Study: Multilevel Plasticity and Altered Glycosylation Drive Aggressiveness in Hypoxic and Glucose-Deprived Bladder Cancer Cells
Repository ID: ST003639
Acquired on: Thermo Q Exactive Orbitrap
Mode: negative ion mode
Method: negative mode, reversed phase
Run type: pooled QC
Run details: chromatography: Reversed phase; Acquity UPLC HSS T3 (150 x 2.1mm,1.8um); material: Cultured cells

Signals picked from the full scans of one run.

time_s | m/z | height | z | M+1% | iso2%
702 | 223.1013 | 1.5e5 | - | - | -
702 | 347.9907 | 1.4e5 | - | - | -
702 | 224.0601 | 1.2e5 | - | - | -
702 | 141.9179 | 1.1e5 | - | - | -
702 | 253.0761 | 9.2e4 | - | - | -
702 | 151.0506 | 9.0e4 | - | - | -
702 | 277.1852 | 8.8e4 | - | - | -
702 | 189.0052 | 8.7e4 | - | - | -
702 | 80.9157 | 7.7e4 | - | - | -
702 | 192.0314 | 7.6e4 | - | - | -
702 | 237.1171 | 7.3e4 | - | - | -
702 | 156.0309 | 6.6e4 | - | - | -
702 | 845.5687 | 6.4e4 | - | - | -
702 | 474.9645 | 5.5e4 | - | - | -
702 | 101.9468 | 5.0e4 | - | - | -
704 | 351.1858 | 5.2e5 | 1 | 21 | -
704 | 252.0732 | 2.0e5 | - | - | -
704 | 85.0032 | 1.6e5 | - | - | -
704 | 118.0110 | 1.1e5 | - | - | -
704 | 127.9957 | 8.8e4 | - | - | -
704 | 792.5340 | 8.5e4 | - | - | -
704 | 285.9928 | 8.4e4 | - | - | -
704 | 280.9835 | 8.0e4 | - | - | -
704 | 185.0103 | 5.6e4 | - | - | -
704 | 95.0007 | 5.3e4 | - | - | -
704 | 238.8287 | 5.2e4 | - | - | -
704 | 246.9818 | 4.9e4 | - | - | -
705 | 125.8993 | 2.1e5 | - | - | -
705 | 136.0008 | 1.5e5 | - | - | -
705 | 201.8498 | 1.4e5 | - | - | -
705 | 295.2651 | 1.3e5 | - | - | -
705 | 128.9959 | 9.6e4 | - | - | -
705 | 323.1543 | 8.5e4 | - | - | -
705 | 169.0264 | 7.9e4 | - | - | -
705 | 164.9607 | 7.2e4 | - | - | -
705 | 251.1330 | 6.2e4 | - | - | -
705 | 148.0255 | 5.7e4 | - | - | -
705 | 200.0326 | 5.5e4 | - | - | -
705 | 797.5514 | 4.7e4 | - | - | -
705 | 167.0015 | 4.6e4 | - | - | -
706 | 307.1559 | 3.7e5 | - | - | -
706 | 333.2810 | 2.4e5 | - | - | -
706 | 156.9912 | 6.5e4 | - | - | -
706 | 321.1739 | 4.2e4 | - | - | -
708 | 293.1407 | 9.1e4 | - | - | -
708 | 134.8895 | 8.1e4 | - | - | -
708 | 182.9963 | 4.3e4 | - | - | -
709 | 115.0028 | 3.4e5 | - | - | -
709 | 220.9626 | 2.6e5 | - | - | -
709 | 200.9547 | 1.9e5 | - | - | -
709 | 555.2746 | 1.6e5 | 1 | 35 | -
709 | 249.1535 | 9.8e4 | - | - | -
709 | 134.8992 | 8.3e4 | - | - | -
709 | 779.5584 | 5.8e4 | - | - | -
709 | 738.5423 | 5.3e4 | - | - | -
709 | 134.8519 | 4.8e4 | - | - | -
709 | 209.0329 | 4.4e4 | - | - | -
710 | 100.9326 | 3.7e5 | - | - | -
710 | 159.9751 | 3.1e5 | - | - | -
710 | 168.9808 | 7.5e4 | - | - | -
710 | 202.9516 | 7.5e4 | - | - | -
710 | 337.1702 | 7.2e4 | - | - | -
710 | 116.9319 | 5.5e4 | - | - | -
710 | 270.7792 | 5.0e4 | - | - | -
710 | 133.0011 | 4.6e4 | - | - | -
711 | 118.9319 | 8.0e4 | - | - | -
711 | 216.8540 | 7.8e4 | - | - | -
711 | 335.1909 | 5.8e4 | - | - | -
711 | 230.1402 | 5.8e4 | - | - | -
711 | 116.9314 | 4.4e4 | - | - | -
711 | 313.0984 | 4.3e4 | - | - | -
711 | 749.5332 | 4.2e4 | - | - | -
711 | 116.9614 | 3.6e4 | - | - | -
713 | 113.9255 | 2.2e5 | - | - | -
714 | 209.0127 | 3.5e5 | - | - | -
714 | 157.9004 | 2.3e5 | - | - | -
714 | 606.3813 | 1.5e5 | - | - | -
714 | 180.9810 | 8.0e4 | - | - | -
714 | 221.8007 | 6.9e4 | - | - | -
714 | 152.0346 | 4.1e4 | - | - | -
715 | 267.1445 | 2.3e5 | - | - | -
715 | 129.0185 | 2.1e5 | - | - | -
715 | 194.9968 | 1.7e5 | - | - | -
715 | 337.1853 | 7.7e4 | - | - | -
717 | 1048.6960 | 3.8e5 | 1 | 60 | -
717 | 421.2280 | 1.9e5 | - | - | -
717 | 267.1538 | 6.4e4 | - | - | -
717 | 134.8897 | 6.3e4 | - | - | -
718 | 366.9858 | 6.2e4 | - | - | -
718 | 285.0092 | 4.3e4 | - | - | -
719 | 339.3278 | 1.0e5 | - | - | -
719 | 166.9933 | 1.0e5 | - | - | -
719 | 313.0795 | 9.9e4 | - | - | -
721 | 227.2019 | 5.2e4 | - | - | -
722 | 459.3285 | 2.2e5 | 1 | 31 | -
722 | 522.3243 | 6.5e4 | - | - | -
722 | 194.8557 | 6.3e4 | - | - | -
722 | 495.3050 | 6.2e4 | - | - | -
722 | 533.2906 | 5.7e4 | - | - | -
722 | 138.8595 | 4.6e4 | - | - | -
722 | 117.9242 | 4.1e4 | - | - | -
723 | 158.9905 | 6.4e4 | - | - | -
723 | 134.8992 | 5.8e4 | - | - | -
723 | 269.2132 | 5.3e4 | - | - | -
725 | 140.9799 | 2.5e5 | - | - | -
725 | 128.9961 | 1.7e5 | - | - | -
725 | 116.9333 | 7.8e4 | - | - | -
725 | 262.0101 | 7.0e4 | - | - | -
725 | 154.9650 | 6.2e4 | - | - | -
725 | 294.9829 | 6.0e4 | - | - | -
725 | 223.0287 | 5.9e4 | - | - | -
725 | 201.0165 | 4.8e4 | - | - | -
725 | 141.9287 | 4.6e4 | - | - | -
725 | 746.5139 | 4.1e4 | - | - | -
725 | 101.9823 | 3.9e4 | - | - | -
725 | 188.0324 | 3.8e4 | - | - | -
726 | 291.2009 | 1.3e5 | - | - | -
726 | 763.5718 | 7.7e4 | - | - | -
726 | 152.9858 | 6.8e4 | - | - | -
726 | 507.2743 | 6.0e4 | - | - | -
726 | 143.9070 | 5.9e4 | - | - | -
726 | 101.9328 | 4.6e4 | - | - | -
726 | 218.9063 | 4.5e4 | - | - | -
726 | 525.3239 | 4.3e4 | - | - | -
727 | 441.2542 | 2.7e5 | 1 | 29 | -
727 | 367.3595 | 9.9e4 | - | - | -
727 | 279.2339 | 5.1e4 | - | - | -
727 | 774.5407 | 4.8e4 | - | - | -
728 | 832.6072 | 5.8e4 | - | - | -
728 | 777.5505 | 5.4e4 | - | - | -
728 | 124.0337 | 4.1e4 | - | - | -
728 | 849.5963 | 3.9e4 | - | - | -
730 | 349.2066 | 1.8e5 | - | - | -
730 | 365.3436 | 1.3e5 | 1 | 28 | -
731 | 778.5618 | 4.7e4 | - | - | -
731 | 157.0241 | 4.6e4 | - | - | -
731 | 89.9467 | 3.8e4 | - | - | -
732 | 156.9904 | 5.5e4 | - | - | -
734 | 128.9961 | 1.7e5 | - | - | -
734 | 529.3069 | 7.2e4 | - | - | -
735 | 273.0210 | 5.2e4 | - | - | -
735 | 225.7962 | 5.2e4 | - | - | -
736 | 303.2010 | 9.9e4 | - | - | -
736 | 146.0351 | 4.7e4 | - | - | -
738 | 388.2543 | 1.1e5 | - | - | -
738 | 307.1958 | 9.3e4 | - | - | -
738 | 653.3037 | 8.6e4 | - | - | -
738 | 138.8595 | 5.2e4 | - | - | -
738 | 84.0080 | 4.9e4 | - | - | -
738 | 112.9887 | 4.5e4 | - | - | -
739 | 171.8739 | 1.9e5 | - | - | -
739 | 147.9623 | 5.8e4 | - | - | -
739 | 229.9696 | 5.3e4 | - | - | -
739 | 134.0353 | 4.3e4 | - | - | -
740 | 174.0362 | 2.5e5 | - | - | -
740 | 151.0255 | 1.9e5 | - | - | -
740 | 351.2528 | 1.7e5 | - | - | -
740 | 722.5162 | 1.2e5 | - | - | -
740 | 505.3345 | 1.1e5 | - | - | -
740 | 589.5195 | 9.4e4 | - | - | -
740 | 136.9907 | 7.1e4 | - | - | -
740 | 173.8286 | 7.1e4 | - | - | -
740 | 161.0576 | 6.7e4 | - | - | -
740 | 150.0416 | 5.3e4 | - | - | -
740 | 128.9314 | 5.0e4 | - | - | -
740 | 828.5793 | 5.0e4 | - | - | -
740 | 200.0326 | 5.0e4 | - | - | -
742 | 368.2431 | 5.2e5 | 1 | 20 | -
742 | 169.8769 | 5.1e5 | - | - | -
742 | 379.2534 | 4.5e5 | - | - | -
742 | 329.2708 | 4.4e5 | 1 | 26 | -
742 | 114.9332 | 4.1e5 | - | - | -
742 | 127.9147 | 3.5e5 | - | - | -
742 | 118.9260 | 3.0e5 | - | - | -
742 | 459.3284 | 2.9e5 | 1 | 39 | -
742 | 567.5377 | 2.4e5 | - | - | -
742 | 235.9886 | 2.3e5 | - | - | -
742 | 138.9700 | 1.9e5 | - | - | -
742 | 483.2745 | 1.8e5 | - | - | -
742 | 94.9798 | 1.4e5 | - | - | -
742 | 319.2417 | 1.4e5 | - | - | -
742 | 169.8742 | 1.4e5 | - | - | -
742 | 420.3359 | 1.3e5 | - | - | -
742 | 467.2617 | 1.2e5 | - | - | -
742 | 254.0656 | 9.8e4 | - | - | -
742 | 127.9473 | 9.0e4 | - | - | -
742 | 143.9068 | 8.6e4 | - | - | -
742 | 342.0975 | 8.5e4 | - | - | -
742 | 230.8744 | 7.0e4 | - | - | -
742 | 495.3045 | 6.4e4 | - | - | -
742 | 112.9264 | 6.1e4 | - | - | -
742 | 146.9714 | 5.6e4 | - | - | -
742 | 101.9328 | 5.5e4 | - | - | -
742 | 491.2136 | 5.5e4 | - | - | -
742 | 779.5602 | 5.2e4 | - | - | -
742 | 352.2690 | 5.0e4 | - | - | -
742 | 182.9967 | 4.1e4 | - | - | -
743 | 429.3348 | 1.3e5 | - | - | -
743 | 149.0100 | 8.2e4 | - | - | -
743 | 402.3155 | 8.2e4 | - | - | -
743 | 188.0212 | 5.4e4 | - | - | -
743 | 146.9592 | 5.4e4 | - | - | -
744 | 412.3446 | 2.1e5 | - | - | -
746 | 118.0106 | 4.5e4 | - | - | -
747 | 150.0301 | 4.9e4 | - | - | -
748 | 144.9852 | 4.4e4 | - | - | -
749 | 146.0041 | 8.6e4 | - | - | -
749 | 116.9333 | 8.6e4 | - | - | -
749 | 182.9800 | 4.8e4 | - | - | -
749 | 134.0352 | 4.2e4 | - | - | -
751 | 544.4520 | 2.2e5 | 1 | 28 | -
751 | 116.9234 | 6.1e4 | - | - | -
751 | 719.4900 | 5.8e4 | - | - | -
751 | 796.5515 | 5.7e4 | - | - | -
751 | 597.3066 | 5.5e4 | - | - | -
751 | 188.0324 | 4.7e4 | - | - | -
751 | 248.9607 | 4.0e4 | - | - | -
752 | 125.8993 | 3.0e5 | - | - | -
752 | 572.4822 | 2.8e5 | - | - | -
752 | 510.2934 | 1.6e5 | - | - | -
752 | 574.4795 | 1.0e5 | - | - | -
752 | 174.0418 | 9.4e4 | - | - | -
752 | 506.6980 | 8.9e4 | - | - | -
752 | 148.0256 | 5.3e4 | - | - | -
753 | 554.4806 | 1.0e5 | - | - | -
753 | 522.3240 | 7.7e4 | - | - | -
753 | 116.9331 | 7.3e4 | - | - | -
753 | 156.9909 | 5.4e4 | - | - | -
753 | 156.0183 | 4.7e4 | - | - | -
756 | 582.5124 | 1.9e5 | 1 | 36 | -
756 | 143.8961 | 1.1e5 | - | - | -
756 | 493.2200 | 6.4e4 | - | - | -
756 | 294.9830 | 4.9e4 | - | - | -
757 | 509.2900 | 5.5e5 | - | - | -
757 | 573.4877 | 9.7e4 | - | - | -
757 | 380.6869 | 8.8e4 | - | - | -
757 | 491.3430 | 5.8e4 | - | - | -
757 | 280.8169 | 4.9e4 | - | - | -
757 | 778.5642 | 4.6e4 | - | - | -
759 | 381.2330 | 5.5e5 | 1 | 20 | -
759 | 321.2115 | 4.7e5 | 1 | 16 | -
759 | 507.7060 | 2.1e5 | 2 | 55 | -
759 | 479.1999 | 7.2e4 | - | - | -
759 | 353.2164 | 5.6e4 | - | - | -
759 | 135.9515 | 5.3e4 | - | - | -
759 | 884.5418 | 5.2e4 | - | - | -
759 | 182.9968 | 5.0e4 | - | - | -
760 | 446.2596 | 1.0e5 | - | - | -
760 | 521.2155 | 7.3e4 | - | - | -
760 | 156.9906 | 5.7e4 | - | - | -
760 | 716.5268 | 4.9e4 | - | - | -
761 | 222.0060 | 8.7e4 | - | - | -
761 | 200.0327 | 4.8e4 | - | - | -
763 | 148.9059 | 4.1e5 | - | - | -
763 | 114.9253 | 7.8e4 | - | - | -
764 | 224.8570 | 1.5e5 | - | - | -
764 | 478.2061 | 7.0e4 | - | - | -
764 | 347.2272 | 6.3e4 | - | - | -
764 | 233.8492 | 5.5e4 | - | - | -
764 | 124.0337 | 4.9e4 | - | - | -
767 | 197.0042 | 2.1e5 | - | - | -
767 | 366.9857 | 6.4e4 | - | - | -
767 | 249.8218 | 5.0e4 | - | - | -
768 | 425.2593 | 2.6e5 | 1 | 22 | -
768 | 171.9000 | 1.2e5 | - | - | -
768 | 257.8384 | 1.0e5 | - | - | -
768 | 224.8778 | 8.3e4 | - | - | -
768 | 828.5808 | 5.2e4 | - | - | -
769 | 144.9003 | 5.7e5 | - | - | -
769 | 288.8112 | 5.7e5 | - | - | -
769 | 111.9463 | 4.5e5 | - | - | -
769 | 112.9541 | 4.2e5 | - | - | -
769 | 310.7933 | 2.8e5 | - | - | -
769 | 97.9115 | 2.7e5 | - | - | -
769 | 901.5353 | 2.6e5 | 1 | 51 | -
769 | 278.8210 | 1.9e5 | - | - | -
769 | 167.9426 | 1.8e5 | - | - | -
769 | 290.8071 | 1.8e5 | - | - | -
769 | 109.9411 | 1.7e5 | - | - | -
769 | 240.8258 | 1.5e5 | - | - | -
769 | 335.2967 | 1.4e5 | - | - | -
769 | 147.8924 | 1.4e5 | - | - | -
769 | 179.8649 | 1.1e5 | - | - | -
769 | 141.9369 | 9.4e4 | - | - | -
769 | 80.9556 | 8.6e4 | - | - | -
769 | 138.9432 | 8.5e4 | - | - | -
769 | 101.0010 | 7.7e4 | - | - | -
769 | 200.9547 | 7.5e4 | - | - | -
769 | 505.7278 | 7.4e4 | - | - | -
769 | 312.7891 | 7.0e4 | - | - | -
769 | 866.5095 | 6.7e4 | - | - | -
769 | 738.5108 | 5.8e4 | - | - | -
769 | 247.8827 | 5.7e4 | - | - | -
769 | 230.9867 | 5.4e4 | - | - | -
770 | 258.8347 | 5.6e5 | - | - | -
770 | 374.7376 | 2.3e5 | - | - | -
770 | 344.7611 | 1.6e5 | - | - | -
770 | 358.7395 | 1.1e5 | - | - | -
770 | 111.9365 | 9.6e4 | - | - | -
770 | 376.7332 | 8.7e4 | - | - | -
770 | 470.7144 | 7.4e4 | - | - | -
770 | 178.8770 | 7.0e4 | - | - | -
770 | 523.6923 | 6.6e4 | - | - | -
770 | 723.5201 | 5.8e4 | - | - | -
770 | 229.9979 | 5.7e4 | - | - | -
770 | 138.8595 | 5.3e4 | - | - | -
772 | 176.8727 | 2.3e5 | - | - | -
772 | 520.7142 | 1.1e5 | - | - | -
772 | 352.7556 | 9.9e4 | - | - | -
772 | 217.8493 | 5.9e4 | - | - | -
772 | 928.5532 | 5.9e4 | - | - | -
772 | 136.8980 | 4.7e4 | - | - | -
773 | 203.8725 | 1.2e5 | - | - | -
773 | 460.7656 | 1.1e5 | - | - | -
773 | 133.0151 | 1.1e5 | - | - | -
773 | 137.9320 | 1.0e5 | - | - | -
773 | 508.7054 | 7.4e4 | - | - | -
773 | 489.2792 | 6.6e4 | - | - | -
773 | 322.7791 | 5.9e4 | - | - | -
774 | 143.9110 | 4.0e5 | - | - | -
774 | 139.9374 | 3.8e5 | - | - | -
774 | 225.8658 | 3.8e5 | - | - | -
774 | 180.0333 | 3.7e5 | - | - | -
774 | 133.9440 | 2.5e5 | - | - | -
774 | 208.8536 | 2.4e5 | - | - | -
774 | 224.8865 | 1.9e5 | - | - | -
774 | 320.7833 | 1.8e5 | - | - | -
774 | 224.0217 | 1.8e5 | - | - | -
774 | 492.7197 | 1.7e5 | - | - | -
774 | 143.8952 | 1.7e5 | - | - | -
774 | 143.8946 | 1.3e5 | - | - | -
774 | 175.8867 | 1.3e5 | - | - | -
774 | 865.5059 | 1.3e5 | - | - | -
774 | 138.9401 | 1.2e5 | - | - | -
774 | 175.8597 | 1.0e5 | - | - | -
774 | 390.7117 | 8.3e4 | - | - | -
774 | 156.0183 | 8.1e4 | - | - | -
774 | 79.9384 | 6.9e4 | - | - | -
774 | 238.8345 | 6.5e4 | - | - | -
774 | 227.8616 | 6.3e4 | - | - | -
776 | 342.7653 | 5.3e5 | - | - | -
776 | 146.9045 | 2.5e5 | - | - | -
776 | 79.9599 | 2.2e5 | - | - | -
776 | 134.9026 | 1.4e5 | - | - | -
776 | 112.9912 | 1.3e5 | - | - | -
776 | 118.0220 | 1.1e5 | - | - | -
776 | 141.9325 | 1.1e5 | - | - | -
776 | 183.0027 | 9.5e4 | - | - | -
776 | 146.9754 | 9.1e4 | - | - | -
776 | 326.7671 | 8.1e4 | - | - | -
776 | 136.9415 | 7.9e4 | - | - | -
776 | 156.9912 | 6.2e4 | - | - | -
777 | 143.8908 | 3.5e5 | - | - | -
777 | 280.5975 | 3.3e5 | 2 | 32 | -
777 | 143.9085 | 2.9e5 | - | - | -
777 | 80.9641 | 2.1e5 | - | - | -
777 | 183.9918 | 2.0e5 | - | - | -
777 | 224.8467 | 1.6e5 | - | - | -
777 | 146.0185 | 1.4e5 | - | - | -
777 | 406.7097 | 1.3e5 | - | - | -
777 | 224.8833 | 1.3e5 | - | - | -
777 | 215.9102 | 1.0e5 | - | - | -
777 | 469.2855 | 1.0e5 | - | - | -
777 | 143.8546 | 8.5e4 | - | - | -
777 | 146.0053 | 8.3e4 | - | - | -
777 | 89.9467 | 7.4e4 | - | - | -
777 | 143.8819 | 7.0e4 | - | - | -
777 | 115.9125 | 6.2e4 | - | - | -
777 | 748.5714 | 6.2e4 | - | - | -
777 | 118.0106 | 6.0e4 | - | - | -
778 | 79.9520 | 2.0e5 | - | - | -
778 | 224.8572 | 1.7e5 | - | - | -
778 | 116.9333 | 1.4e5 | - | - | -
778 | 134.8847 | 1.3e5 | - | - | -
778 | 112.9778 | 1.2e5 | - | - | -
778 | 118.0075 | 1.0e5 | - | - | -
778 | 182.9739 | 1.0e5 | - | - | -
778 | 141.9132 | 9.2e4 | - | - | -
778 | 146.9547 | 7.7e4 | - | - | -
778 | 125.9198 | 6.8e4 | - | - | -
778 | 248.9506 | 6.6e4 | - | - | -
778 | 216.8539 | 5.9e4 | - | - | -
780 | 151.9475 | 1.7e5 | - | - | -
780 | 182.9853 | 1.1e5 | - | - | -
780 | 194.9057 | 7.1e4 | - | - | -
780 | 144.9969 | 5.5e4 | - | - | -
780 | 145.0864 | 4.7e4 | - | - | -
780 | 154.9419 | 4.4e4 | - | - | -
781 | 137.9859 | 4.9e5 | - | - | -
781 | 504.7282 | 4.0e5 | 2 | 48 | -
781 | 473.2840 | 3.4e5 | 1 | 35 | -
781 | 246.8487 | 3.3e5 | - | - | -
781 | 490.7122 | 2.2e5 | 2 | 42 | -
781 | 228.8580 | 1.9e5 | - | - | -
781 | 477.7042 | 1.7e5 | 1 | 41 | -
781 | 145.9051 | 1.5e5 | - | - | -
781 | 207.8456 | 1.4e5 | - | - | -
781 | 230.8746 | 1.0e5 | - | - | -
781 | 503.7205 | 9.9e4 | - | - | -
781 | 141.9369 | 7.9e4 | - | - | -
